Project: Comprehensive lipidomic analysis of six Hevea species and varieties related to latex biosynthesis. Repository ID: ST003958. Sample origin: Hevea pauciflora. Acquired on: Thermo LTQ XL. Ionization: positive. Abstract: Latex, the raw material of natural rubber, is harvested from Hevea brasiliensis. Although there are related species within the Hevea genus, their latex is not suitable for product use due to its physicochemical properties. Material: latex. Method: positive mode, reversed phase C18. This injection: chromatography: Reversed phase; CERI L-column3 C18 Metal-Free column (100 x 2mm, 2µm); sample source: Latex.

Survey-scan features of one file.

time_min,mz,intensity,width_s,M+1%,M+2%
10.77,1286.6,5.7e3,19,67,-
10.78,532.4,4.9e3,30,-,-
10.78,1146.6,3.1e3,73,-,-
10.78,519.2,2.4e3,25,-,-
10.85,415.1,4.1e3,65,-,-
10.85,791.4,2.9e3,11,-,-
10.87,1261.6,4.6e3,23,-,-
10.91,219.2,3.5e3,23,-,-
10.91,1038.5,2.6e3,25,-,-
10.95,256.3,4.6e3,11,-,-
10.95,209.1,2.9e3,12,-,-
10.95,203.1,2.0e3,9,-,-
10.98,341.1,6.3e3,13,-,-
10.99,695.4,2.5e3,4,-,-
11.01,263.1,2.9e3,9,-,-
11.01,225.0,2.6e3,17,-,-
11.01,674.4,2.0e3,8,-,-
11.02,714.2,2.0e3,7,-,-
11.03,702.5,7.0e3,11,43,-
11.08,675.4,3.9e3,12,-,-
11.08,519.2,2.9e3,20,-,-
11.10,359.0,5.0e3,22,-,-
11.12,221.1,3.4e3,20,-,-
11.13,331.2,2.7e3,7,-,-
11.15,299.1,5.9e3,60,-,-
11.19,531.3,3.9e3,34,-,-
11.19,574.6,3.8e3,35,-,-
11.20,445.1,1.8e3,14,-,-
11.24,311.3,1.8e3,12,-,-
11.25,225.0,2.7e3,8,-,-
11.25,339.3,2.6e3,8,-,-
11.28,359.0,5.2e3,24,-,-
11.32,1106.6,3.6e3,60,-,-
11.36,503.1,5.8e3,53,-,-
11.36,349.2,3.4e3,21,-,-
11.36,249.1,2.8e3,11,-,-
11.37,1507.7,8.1e3,16,52,-
11.37,597.3,2.2e3,8,-,-
11.41,341.1,5.7e3,18,-,-
11.43,1506.7,7.5e3,16,-,-
